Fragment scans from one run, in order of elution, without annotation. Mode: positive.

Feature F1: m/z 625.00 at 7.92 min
84.960:2 211.076:3 264.175:3 283.171:3 299.166:18 300.169:4 310.181:3 321.147:100 321.329:4 322.151:20 323.156:3 360.270:3 409.184:7 563.378:8 619.305:3

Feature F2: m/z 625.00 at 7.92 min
211.076:2 283.170:3 299.165:16 300.168:3 321.147:100 322.150:16 409.184:4 563.376:8 564.379:2 619.303:3

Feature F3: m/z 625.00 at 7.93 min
211.075:2 283.169:4 299.165:15 300.168:3 321.146:100 322.150:20 323.153:3 409.183:6 563.376:11 564.379:3 619.304:2

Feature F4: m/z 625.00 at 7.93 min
211.076:3 211.111:3 283.170:9 299.165:18 300.168:3 300.268:3 314.285:3 321.146:100 321.328:4 322.149:20 323.158:5 395.184:2 409.183:15 410.187:3 421.254:2 428.258:2 489.301:2 563.376:20 564.379:5 609.157:3 619.304:2

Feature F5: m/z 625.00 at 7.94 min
203.107:4 207.066:4 211.111:6 242.154:3 279.094:3 283.169:17 284.173:3 299.165:17 299.202:3 300.169:3 300.269:4 302.284:4 312.269:3 314.284:5 321.146:100 322.149:19 323.159:8 365.230:3 395.183:4 409.183:38 410.186:8 421.255:3 428.258:7 463.265:3 489.299:4 563.376:38 564.379:11 609.157:4

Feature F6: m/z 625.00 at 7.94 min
203.107:11 207.067:7 211.111:14 242.154:7 263.128:7 283.169:40 284.173:8 299.165:17 299.202:9 300.268:9 302.284:8 312.269:7 314.284:10 321.146:99 322.149:19 323.161:18 335.182:8 365.229:7 377.173:12 395.183:10 409.183:100 410.186:19 421.255:8 428.258:22 429.261:7 489.300:11 563.376:90 564.378:24

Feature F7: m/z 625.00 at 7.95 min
203.106:10 207.068:12 211.111:14 223.112:8 243.102:9 270.316:8 283.169:39 284.174:8 299.200:11 300.269:9 312.269:7 314.283:10 321.146:42 322.150:7 323.161:18 335.182:8 377.173:21 395.183:9 409.183:100 410.186:20 421.255:8 428.258:22 463.268:8 489.301:11 507.356:10 563.376:94 564.379:26 601.130:11

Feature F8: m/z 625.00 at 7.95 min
149.023:16 207.067:21 211.112:15 223.110:9 229.048:15 243.102:12 270.316:15 283.170:39 284.173:8 299.200:11 300.269:9 314.285:10 321.147:16 323.162:18 377.173:30 395.184:8 409.184:74 410.187:14 411.198:19 413.123:9 428.258:16 463.267:9 489.301:12 507.357:17 563.376:100 564.379:29 601.131:39 602.135:12

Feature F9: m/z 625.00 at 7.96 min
149.024:33 207.066:37 211.112:14 223.112:9 229.047:29 243.102:11 270.316:19 283.170:36 297.040:9 299.200:12 300.269:9 314.284:10 323.162:14 355.082:10 377.173:31 409.183:47 410.186:9 411.199:47 412.202:10 413.123:17 428.258:10 489.302:13 507.357:18 561.139:8 563.376:100 564.379:27 601.132:91 602.135:28

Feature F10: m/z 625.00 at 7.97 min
149.024:35 189.056:6 207.066:38 211.112:9 229.047:30 270.315:9 283.170:19 297.040:9 299.200:8 314.284:6 323.161:7 335.220:6 355.081:10 377.173:16 409.183:16 411.199:73 412.203:15 413.124:17 489.302:9 507.357:9 561.140:9 563.376:63 564.379:17 601.131:100 602.135:32 603.138:7 617.104:8 623.113:7

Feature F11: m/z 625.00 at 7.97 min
149.024:33 177.127:5 189.055:6 205.122:6 207.066:35 211.112:5 229.048:28 265.144:6 283.170:9 297.040:9 299.200:5 335.219:4 355.081:10 377.174:6 409.184:6 411.199:87 412.202:18 413.123:15 489.302:6 507.358:5 561.139:9 563.376:39 564.379:11 601.131:100 602.135:31 603.137:7 617.104:8 623.113:6

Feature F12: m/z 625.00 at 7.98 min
121.029:4 149.024:33 177.127:5 189.056:5 205.122:7 207.066:36 208.069:4 229.047:27 265.144:6 280.206:7 283.170:6 297.040:9 299.200:4 355.081:10 362.284:11 411.199:91 412.203:19 413.123:15 489.302:4 507.356:4 561.139:8 563.376:27 564.379:8 601.131:100 602.135:33 603.137:8 617.104:8 623.112:5

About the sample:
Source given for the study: cover crops
Study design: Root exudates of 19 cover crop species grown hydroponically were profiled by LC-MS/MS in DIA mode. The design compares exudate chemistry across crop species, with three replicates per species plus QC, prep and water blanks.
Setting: hydroponic
Method: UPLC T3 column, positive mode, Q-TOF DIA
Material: root exudate
Title: CoverCrop RootExudates LCMS/MS DIA
